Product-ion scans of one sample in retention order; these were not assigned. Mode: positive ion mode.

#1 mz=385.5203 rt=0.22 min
245.050 | 1000 / 173.028 | 292 / 203.041 | 220
170.024 | 208 / 179.030 | 196 / 215.039 | 192
206.034 | 172 / 161.018 | 162 / 305.068 | 160
176.025 | 134

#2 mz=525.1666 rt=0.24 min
183.051 | 1000 / 305.074 | 860 / 264.074 | 812
245.050 | 745 / 184.072 | 690 / 263.062 | 630
365.091 | 559 / 354.108 | 497 / 345.102 | 461
255.068 | 410

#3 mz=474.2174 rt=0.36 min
132.101 | 1000 / 86.097 | 224 / 134.044 | 108
133.107 | 68 / 163.060 | 63 / 132.076 | 60
87.101 | 57 / 97.028 | 36 / 221.019 | 34
127.038 | 33

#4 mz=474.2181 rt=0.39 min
132.101 | 1000 / 86.097 | 281 / 163.061 | 124
133.106 | 64 / 127.037 | 56 / 134.047 | 48
132.077 | 42 / 86.121 | 39 / 221.018 | 35
133.060 | 34

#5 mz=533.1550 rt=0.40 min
362.096 | 1000 / 272.065 | 468 / 353.091 | 387
191.039 | 347 / 200.043 | 261 / 263.060 | 235
182.034 | 172 / 281.072 | 164 / 344.087 | 111
321.049 | 111

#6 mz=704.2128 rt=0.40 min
365.105 | 1000 / 362.096 | 343 / 163.060 | 117
366.108 | 68 / 325.113 | 60 / 353.090 | 54
145.049 | 52 / 363.099 | 30 / 281.069 | 23
272.065 | 23

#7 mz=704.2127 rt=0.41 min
365.105 | 1000 / 362.097 | 312 / 163.060 | 124
353.091 | 65 / 366.110 | 63 / 145.049 | 53
325.114 | 40 / 272.064 | 30 / 363.099 | 28
281.070 | 23

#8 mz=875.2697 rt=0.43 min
362.096 | 1000 / 533.151 | 116 / 363.099 | 83
353.093 | 48 / 533.656 | 42 / 272.066 | 21
364.090 | 20 / 534.162 | 17 / 281.072 | 15

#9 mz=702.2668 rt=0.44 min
362.097 | 1000 / 163.060 | 509 / 325.112 | 186
353.093 | 179 / 145.049 | 164 / 365.104 | 142
272.065 | 108 / 281.071 | 76 / 363.097 | 68
343.122 | 64

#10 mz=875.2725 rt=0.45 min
362.097 | 1000 / 533.156 | 114 / 363.098 | 87
353.092 | 47 / 533.655 | 41 / 364.095 | 22
534.153 | 15

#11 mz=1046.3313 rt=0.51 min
362.096 | 1000 / 533.155 | 368 / 365.106 | 189
533.656 | 178 / 325.114 | 92 / 363.100 | 64
534.153 | 64 / 343.125 | 43 / 163.059 | 41
364.094 | 38

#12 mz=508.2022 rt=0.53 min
120.080 | 1000 / 166.085 | 670 / 365.106 | 178
167.090 | 87 / 121.084 | 63 / 103.056 | 59
353.091 | 46 / 362.098 | 39 / 149.061 | 37
264.062 | 35

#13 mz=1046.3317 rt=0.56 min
362.097 | 1000 / 533.155 | 415 / 533.656 | 160
365.103 | 120 / 363.100 | 68 / 534.159 | 59
325.115 | 50 / 343.119 | 48 / 163.061 | 43
364.092 | 27

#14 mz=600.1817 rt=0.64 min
480.141 | 1000 / 276.070 | 268 / 481.147 | 134
462.125 | 118 / 432.118 | 116 / 321.047 | 108
362.104 | 100 / 350.073 | 97 / 600.182 | 91
279.035 | 87

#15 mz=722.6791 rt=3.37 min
371.231 | 1000 / 183.148 | 912 / 116.069 | 848
298.176 | 652 / 468.281 | 466 / 581.366 | 415
110.070 | 406 / 309.158 | 372 / 240.135 | 370
197.163 | 359

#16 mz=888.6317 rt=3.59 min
286.176 | 1000 / 183.149 | 336 / 120.080 | 219
211.147 | 218 / 191.118 | 202 / 287.178 | 162
189.123 | 125 / 219.114 | 105 / 676.352 | 83
129.102 | 81

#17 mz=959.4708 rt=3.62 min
286.175 | 1000 / 183.149 | 242 / 211.143 | 220
287.179 | 153 / 189.123 | 79 / 858.400 | 62
858.911 | 48 / 385.245 | 46 / 859.410 | 42
212.148 | 40

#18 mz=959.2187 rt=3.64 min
286.176 | 1000 / 211.144 | 228 / 183.148 | 193
287.178 | 151 / 189.123 | 78 / 385.244 | 45
858.901 | 44 / 858.405 | 36 / 143.117 | 33
288.188 | 25

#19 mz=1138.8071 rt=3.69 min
286.175 | 1000 / 211.142 | 247 / 183.147 | 205
287.178 | 130 / 385.243 | 86 / 461.243 | 81
811.707 | 77 / 212.148 | 73 / 1036.470 | 66
184.147 | 65

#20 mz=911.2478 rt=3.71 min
286.176 | 1000 / 233.163 | 383 / 211.144 | 333
120.080 | 127 / 287.177 | 125 / 261.167 | 122
183.149 | 107 / 86.098 | 103 / 184.159 | 63
129.103 | 59

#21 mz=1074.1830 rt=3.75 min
286.175 | 1000 / 287.178 | 174 / 211.142 | 173
183.150 | 115 / 189.123 | 100 / 979.793 | 81
385.238 | 78 / 244.092 | 59 / 940.103 | 46
184.157 | 44

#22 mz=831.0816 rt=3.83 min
286.174 | 1000 / 183.147 | 542 / 287.182 | 259
211.144 | 229 / 189.122 | 208 / 829.043 | 100
302.129 | 93 / 512.139 | 81 / 212.147 | 79
240.111 | 71

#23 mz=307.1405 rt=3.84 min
209.068 | 1000 / 191.059 | 156 / 155.039 | 105
210.069 | 102 / 149.011 | 79 / 173.050 | 56
211.070 | 49 / 164.986 | 40 / 123.026 | 35
271.771 | 34

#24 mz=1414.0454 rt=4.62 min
310.218 | 1000 / 183.148 | 602 / 211.144 | 543
552.310 | 450 / 423.298 | 446 / 395.302 | 445
1414.045 | 408 / 213.162 | 337 / 1361.505 | 312
354.177 | 290

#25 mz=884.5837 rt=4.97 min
226.117 | 1000 / 183.148 | 567 / 211.143 | 386
340.160 | 271 / 245.127 | 242 / 716.357 | 227
217.132 | 221 / 387.198 | 195 / 136.077 | 190
324.232 | 183

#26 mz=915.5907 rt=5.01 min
226.119 | 1000 / 183.148 | 655 / 211.141 | 459
198.122 | 402 / 716.365 | 336 / 354.175 | 327
500.282 | 261 / 136.075 | 260 / 217.134 | 245
323.171 | 229

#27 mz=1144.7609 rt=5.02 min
226.119 | 1000 / 183.149 | 342 / 211.145 | 304
436.256 | 253 / 598.308 | 209 / 323.171 | 201
367.229 | 177 / 245.127 | 170 / 410.242 | 137
227.119 | 126

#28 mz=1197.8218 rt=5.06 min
226.118 | 1000 / 198.126 | 257 / 211.145 | 251
294.181 | 194 / 367.234 | 172 / 511.282 | 158
268.163 | 156 / 245.129 | 155 / 410.238 | 153
1143.638 | 149

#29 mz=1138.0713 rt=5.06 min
226.119 | 1000 / 211.144 | 353 / 183.148 | 324
436.254 | 257 / 198.126 | 250 / 257.125 | 208
268.166 | 189 / 245.131 | 188 / 473.238 | 171
169.135 | 167

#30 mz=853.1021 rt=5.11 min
226.119 | 1000 / 183.151 | 475 / 110.071 | 369
211.145 | 369 / 323.169 | 296 / 624.366 | 245
453.244 | 242 / 354.181 | 219 / 169.136 | 195
120.079 | 190

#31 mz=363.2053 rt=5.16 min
237.100 | 1000 / 219.090 | 216 / 255.111 | 107
183.068 | 81 / 238.103 | 69 / 201.078 | 66
220.094 | 26 / 363.203 | 18 / 239.102 | 14
256.116 | 12

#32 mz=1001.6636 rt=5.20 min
226.119 | 1000 / 211.143 | 601 / 183.148 | 587
354.176 | 410 / 399.224 | 358 / 507.222 | 326
198.120 | 315 / 157.097 | 295 / 226.155 | 273
252.110 | 262

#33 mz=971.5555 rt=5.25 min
226.120 | 1000 / 211.141 | 615 / 323.171 | 427
203.122 | 398 / 354.180 | 353 / 183.149 | 334
624.369 | 328 / 697.366 | 306 / 436.254 | 306
155.117 | 285

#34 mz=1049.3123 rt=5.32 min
226.119 | 1000 / 169.132 | 374 / 211.143 | 271
511.286 | 267 / 183.150 | 258 / 198.126 | 255
115.085 | 247 / 199.107 | 228 / 354.182 | 228
410.243 | 218

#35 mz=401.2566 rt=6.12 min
265.132 | 1000 / 247.120 | 417 / 229.112 | 179
211.102 | 137 / 249.152 | 124 / 266.135 | 96
283.144 | 93 / 250.159 | 38 / 248.125 | 38
385.288 | 21

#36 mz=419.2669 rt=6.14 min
265.132 | 1000 / 247.121 | 577 / 229.111 | 162
283.142 | 149 / 266.136 | 103 / 211.102 | 87
248.124 | 65 / 419.268 | 24 / 267.134 | 24
284.142 | 24

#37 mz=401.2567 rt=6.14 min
265.133 | 1000 / 247.121 | 496 / 229.112 | 197
283.143 | 170 / 266.133 | 118 / 248.129 | 111
211.099 | 70 / 232.110 | 42 / 249.159 | 32
145.015 | 32

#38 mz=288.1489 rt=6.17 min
265.133 | 1000 / 247.118 | 646 / 229.111 | 221
211.097 | 184 / 265.180 | 94 / 283.144 | 88
263.095 | 87 / 248.129 | 84 / 221.993 | 79
155.998 | 78

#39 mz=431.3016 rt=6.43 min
275.153 | 1000 / 223.049 | 993 / 349.190 | 756
331.180 | 686 / 203.112 | 586 / 167.023 | 443
149.011 | 407 / 294.193 | 333 / 293.163 | 328
212.113 | 207

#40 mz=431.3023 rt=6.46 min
223.049 | 1000 / 275.153 | 969 / 349.189 | 783
331.181 | 675 / 167.022 | 629 / 293.163 | 432
149.012 | 396 / 203.111 | 385 / 257.144 | 312
131.001 | 284

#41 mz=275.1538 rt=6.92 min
275.153 | 1000 / 257.140 | 256 / 239.130 | 127
258.147 | 58 / 240.134 | 52 / 165.010 | 39
259.147 | 27 / 233.103 | 26 / 157.047 | 25
84.961 | 22

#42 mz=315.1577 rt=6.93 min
275.153 | 1000 / 257.142 | 376 / 293.163 | 376
239.130 | 122 / 311.173 | 91 / 276.158 | 75
271.100 | 74 / 149.059 | 58 / 275.205 | 51
151.019 | 47

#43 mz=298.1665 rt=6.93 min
275.151 | 1000 / 293.165 | 507 / 257.143 | 408
239.129 | 277 / 276.159 | 210 / 281.142 | 93
279.146 | 80 / 258.145 | 70 / 277.187 | 70
187.070 | 53

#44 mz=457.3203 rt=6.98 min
275.153 | 1000 / 293.163 | 408 / 257.143 | 229
239.132 | 127 / 276.156 | 112 / 294.167 | 68
311.171 | 65 / 258.142 | 32 / 277.182 | 30
295.167 | 17

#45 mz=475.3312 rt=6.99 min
275.152 | 1000 / 293.164 | 446 / 239.132 | 175
257.141 | 172 / 276.155 | 141 / 294.170 | 44
311.173 | 44 / 439.317 | 32 / 457.323 | 28
258.146 | 27

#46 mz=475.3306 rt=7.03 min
275.153 | 1000 / 293.165 | 420 / 239.132 | 237
257.141 | 219 / 276.152 | 142 / 311.171 | 50
294.166 | 47 / 258.150 | 43 / 312.175 | 36
439.299 | 33

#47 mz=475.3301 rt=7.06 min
275.153 | 1000 / 293.164 | 551 / 257.143 | 186
276.155 | 183 / 239.133 | 161 / 294.164 | 101
277.156 | 33 / 475.326 | 26 / 259.147 | 22
240.141 | 22

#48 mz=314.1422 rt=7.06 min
275.154 | 1000 / 293.160 | 490 / 257.140 | 443
239.129 | 306 / 156.985 | 138 / 271.103 | 132
291.121 | 124 / 276.157 | 118 / 309.129 | 97
294.176 | 94

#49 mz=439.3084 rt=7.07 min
275.153 | 1000 / 293.161 | 339 / 257.142 | 319
239.131 | 85 / 276.152 | 78 / 294.163 | 68
311.174 | 57 / 277.154 | 56 / 217.997 | 34
293.122 | 33

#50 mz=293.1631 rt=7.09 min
275.153 | 1000 / 293.162 | 422 / 239.130 | 203
257.139 | 186 / 276.153 | 114 / 258.147 | 77
186.102 | 58 / 253.104 | 53 / 168.980 | 51
105.071 | 44

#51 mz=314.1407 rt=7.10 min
275.152 | 1000 / 293.162 | 471 / 239.131 | 242
167.024 | 142 / 149.010 | 105 / 177.990 | 78
111.048 | 70 / 153.063 | 69 / 123.116 | 64
270.198 | 64

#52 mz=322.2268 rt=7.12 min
303.181 | 1000 / 167.023 | 576 / 267.164 | 457
223.048 | 452 / 149.012 | 437 / 285.176 | 240
304.185 | 151 / 285.238 | 133 / 131.000 | 128
171.019 | 104

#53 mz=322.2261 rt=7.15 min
303.182 | 1000 / 223.049 | 535 / 167.022 | 484
130.999 | 337 / 149.011 | 333 / 285.175 | 269
267.160 | 202 / 304.194 | 182 / 185.031 | 145
286.175 | 104

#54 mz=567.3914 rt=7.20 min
303.183 | 1000 / 301.169 | 286 / 321.195 | 247
567.397 | 166 / 285.175 | 163 / 304.185 | 142
283.158 | 110 / 267.163 | 109 / 302.173 | 108
359.207 | 66

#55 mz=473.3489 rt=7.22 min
223.048 | 1000 / 303.183 | 792 / 359.210 | 709
217.127 | 595 / 322.226 | 486 / 377.221 | 462
285.174 | 421 / 167.023 | 412 / 149.012 | 291
131.000 | 277

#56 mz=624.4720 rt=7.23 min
325.234 | 1000 / 322.227 | 397 / 622.029 | 273
217.127 | 151 / 322.727 | 150 / 359.211 | 77
326.238 | 76 / 377.220 | 70 / 303.184 | 61
223.048 | 52

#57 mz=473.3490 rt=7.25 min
303.184 | 1000 / 223.049 | 735 / 359.212 | 570
217.126 | 418 / 377.224 | 400 / 322.224 | 380
167.022 | 371 / 285.173 | 358 / 149.012 | 303
112.028 | 216

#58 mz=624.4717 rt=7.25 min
325.235 | 1000 / 622.030 | 621 / 322.226 | 157
540.004 | 95 / 217.127 | 82 / 326.239 | 73
322.727 | 69 / 359.210 | 39 / 477.990 | 39
303.185 | 31

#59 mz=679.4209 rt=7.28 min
303.183 | 1000 / 359.208 | 485 / 341.202 | 333
285.174 | 324 / 184.074 | 280 / 569.408 | 254
321.193 | 230 / 375.247 | 177 / 304.179 | 163
377.224 | 158

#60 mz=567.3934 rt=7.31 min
303.183 | 1000 / 285.175 | 396 / 301.167 | 248
283.154 | 222 / 567.394 | 188 / 329.200 | 145
293.174 | 140 / 148.039 | 138 / 321.194 | 120
265.146 | 99

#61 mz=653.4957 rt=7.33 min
325.235 | 1000 / 351.251 | 729 / 326.236 | 165
352.252 | 159 / 353.252 | 63 / 303.192 | 36
327.235 | 34 / 335.730 | 33 / 348.235 | 32
348.743 | 31

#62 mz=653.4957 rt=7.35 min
325.235 | 1000 / 351.249 | 445 / 326.239 | 180
352.255 | 175 / 327.238 | 44 / 316.160 | 39
307.276 | 38 / 315.154 | 38 / 622.036 | 34
285.240 | 34

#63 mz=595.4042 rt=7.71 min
335.188 | 1000 / 317.178 | 722 / 336.194 | 215
318.184 | 105 / 313.273 | 65 / 301.200 | 37
339.287 | 34 / 337.167 | 31 / 319.152 | 30
321.164 | 28

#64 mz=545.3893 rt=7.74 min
335.190 | 1000 / 317.179 | 765 / 336.191 | 175
318.178 | 106 / 337.196 | 44 / 353.205 | 43
319.200 | 42 / 321.190 | 31 / 378.168 | 27
354.202 | 27

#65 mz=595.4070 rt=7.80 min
317.178 | 1000 / 335.188 | 911 / 336.192 | 325
318.187 | 103 / 313.275 | 92 / 339.295 | 74
309.061 | 52 / 307.202 | 52 / 302.229 | 49
323.194 | 48

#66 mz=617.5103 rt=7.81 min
184.072 | 1000 / 617.517 | 452 / 477.989 | 129
540.006 | 112 / 335.193 | 98 / 313.282 | 88
124.999 | 66 / 456.005 | 65 / 185.083 | 64
303.233 | 53

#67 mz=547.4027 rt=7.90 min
329.200 | 1000 / 311.188 | 914 / 293.179 | 239
330.203 | 215 / 312.194 | 178 / 331.207 | 47
347.208 | 34 / 313.204 | 32 / 294.186 | 28
334.194 | 26

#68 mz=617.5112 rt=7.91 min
617.509 | 1000 / 184.072 | 403 / 540.009 | 136
477.984 | 115 / 98.985 | 72 / 313.270 | 65
248.909 | 63 / 393.969 | 63 / 603.536 | 57
314.282 | 57

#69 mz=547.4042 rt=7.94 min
311.188 | 1000 / 329.199 | 654 / 312.197 | 208
293.181 | 207 / 330.206 | 144 / 294.180 | 109
331.215 | 71 / 313.190 | 70 / 219.057 | 63
382.290 | 61

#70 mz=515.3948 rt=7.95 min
331.217 | 1000 / 223.051 | 656 / 231.142 | 563
387.240 | 376 / 295.198 | 306 / 149.012 | 298
313.208 | 278 / 350.255 | 260 / 167.022 | 207
350.759 | 207

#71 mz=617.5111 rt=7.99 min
617.511 | 1000 / 184.072 | 244 / 367.193 | 209
289.941 | 164 / 540.009 | 155 / 313.284 | 138
233.003 | 112 / 477.980 | 93 / 393.976 | 80
81.069 | 79

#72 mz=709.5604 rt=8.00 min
353.267 | 1000 / 379.283 | 885 / 380.286 | 216
184.073 | 212 / 354.268 | 144 / 381.291 | 29
355.273 | 29 / 303.085 | 18 / 349.215 | 17
369.203 | 17

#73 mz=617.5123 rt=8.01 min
617.516 | 1000 / 477.992 | 131 / 539.996 | 117
353.261 | 108 / 245.233 | 106 / 367.197 | 105
169.016 | 94 / 201.064 | 93 / 393.971 | 93
269.229 | 87

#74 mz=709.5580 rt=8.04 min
353.267 | 1000 / 379.282 | 727 / 184.072 | 188
380.284 | 150 / 354.270 | 149 / 343.195 | 63
381.284 | 34 / 361.222 | 25 / 185.074 | 21
377.260 | 20

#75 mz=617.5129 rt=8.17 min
617.511 | 1000 / 335.167 | 321 / 337.167 | 260
339.157 | 122 / 334.169 | 118 / 336.170 | 89
338.169 | 81 / 540.021 | 75 / 189.006 | 61
333.149 | 56

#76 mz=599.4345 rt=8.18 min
337.205 | 1000 / 355.216 | 300 / 319.194 | 234
338.212 | 186 / 339.206 | 52 / 319.242 | 35
356.212 | 34 / 321.234 | 33 / 320.201 | 30
167.020 | 19

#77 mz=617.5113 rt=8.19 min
617.512 | 1000 / 335.168 | 574 / 337.171 | 385
334.167 | 182 / 353.184 | 134 / 540.008 | 127
189.009 | 122 / 336.171 | 105 / 333.143 | 81
213.044 | 65

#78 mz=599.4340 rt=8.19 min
337.205 | 1000 / 355.217 | 279 / 319.195 | 220
338.208 | 153 / 320.198 | 65 / 356.223 | 34
339.239 | 28 / 357.212 | 19 / 321.226 | 19
104.111 | 16

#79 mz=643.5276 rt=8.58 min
643.527 | 1000 / 184.074 | 78 / 339.299 | 76
641.440 | 70 / 641.930 | 66 / 339.215 | 51
603.902 | 37 / 95.086 | 37 / 167.047 | 33
640.432 | 32

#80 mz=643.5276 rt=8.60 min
643.526 | 1000 / 339.288 | 138 / 184.071 | 136
641.429 | 101 / 641.941 | 50 / 243.988 | 47
357.239 | 47 / 305.245 | 39 / 121.010 | 38
339.214 | 37

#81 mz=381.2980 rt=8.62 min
189.007 | 1000 / 174.990 | 812 / 185.009 | 655
199.024 | 437 / 203.022 | 310 / 161.009 | 294
181.052 | 279 / 167.033 | 270 / 170.995 | 257
153.019 | 249

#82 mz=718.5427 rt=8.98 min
577.522 | 1000 / 184.072 | 731 / 575.507 | 663
578.521 | 369 / 576.508 | 289 / 715.576 | 139
339.290 | 102 / 282.289 | 94 / 579.527 | 89
135.120 | 87

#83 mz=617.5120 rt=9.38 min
617.511 | 1000 / 540.003 | 425 / 455.992 | 196
132.071 | 174 / 268.993 | 165 / 341.299 | 159
393.968 | 157 / 292.945 | 156 / 416.019 | 151
93.071 | 148

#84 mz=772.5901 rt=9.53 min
184.073 | 1000 / 629.547 | 376 / 631.572 | 251
630.550 | 203 / 632.579 | 149 / 164.006 | 126
628.539 | 82 / 385.272 | 79 / 341.308 | 71
731.508 | 69

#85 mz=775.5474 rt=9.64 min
184.072 | 1000 / 387.287 | 362 / 632.572 | 313
679.466 | 199 / 631.572 | 192 / 389.301 | 142
175.132 | 137 / 447.299 | 136 / 185.077 | 122
505.341 | 113

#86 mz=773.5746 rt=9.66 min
184.074 | 1000 / 629.549 | 478 / 630.552 | 368
631.570 | 298 / 632.575 | 286 / 387.290 | 141
447.298 | 130 / 164.009 | 106 / 619.401 | 102
175.136 | 82

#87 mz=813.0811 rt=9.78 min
184.073 | 1000 / 447.291 | 162 / 389.255 | 124
621.424 | 95 / 185.077 | 93 / 505.336 | 89
175.131 | 79 / 117.090 | 78 / 563.377 | 75
331.208 | 74

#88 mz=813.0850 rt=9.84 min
184.074 | 1000 / 185.073 | 112 / 447.293 | 109
233.173 | 100 / 621.424 | 76 / 448.294 | 66
505.340 | 64 / 389.248 | 61 / 175.131 | 60
679.459 | 50

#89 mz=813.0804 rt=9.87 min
184.073 | 1000 / 175.133 | 119 / 302.206 | 65
563.369 | 59 / 99.083 | 51 / 86.103 | 45
117.091 | 44 / 673.517 | 40 / 680.466 | 40
215.165 | 39

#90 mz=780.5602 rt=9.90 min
184.074 | 1000 / 389.305 | 167 / 117.093 | 143
475.287 | 140 / 175.132 | 127 / 417.249 | 119
233.175 | 111 / 390.303 | 108 / 261.172 | 100
146.984 | 94

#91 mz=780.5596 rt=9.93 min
184.073 | 1000 / 387.288 | 209 / 389.302 | 158
356.068 | 138 / 157.122 | 113 / 286.004 | 90
223.071 | 86 / 341.198 | 77 / 117.087 | 75
359.028 | 73

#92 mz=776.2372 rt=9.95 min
355.070 | 1000 / 299.062 | 615 / 359.031 | 481
371.103 | 270 / 223.063 | 237 / 285.008 | 232
429.090 | 224 / 357.067 | 202 / 356.069 | 172
341.019 | 155

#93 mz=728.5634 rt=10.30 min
337.276 | 1000 / 338.280 | 236 / 339.294 | 221
590.525 | 165 / 390.282 | 126 / 392.297 | 124
589.517 | 118 / 184.078 | 108 / 175.148 | 100
587.544 | 82

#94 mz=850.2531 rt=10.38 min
355.070 | 1000 / 299.062 | 538 / 359.029 | 336
371.102 | 332 / 356.071 | 318 / 429.091 | 269
357.069 | 237 / 285.011 | 187 / 223.064 | 158
341.015 | 134

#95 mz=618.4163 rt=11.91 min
540.006 | 1000 / 558.016 | 935 / 311.941 | 586
88.051 | 545 / 139.016 | 535 / 338.347 | 515
477.984 | 455 / 331.961 | 449 / 574.000 | 444
307.952 | 394

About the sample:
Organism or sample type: Homo sapiens
MS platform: maXis
Clinical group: healthy
Method: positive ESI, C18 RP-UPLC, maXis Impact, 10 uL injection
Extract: methanol-water (4:1)
Material: breast milk
Tags: breast milk, GNPS, SEED CMI
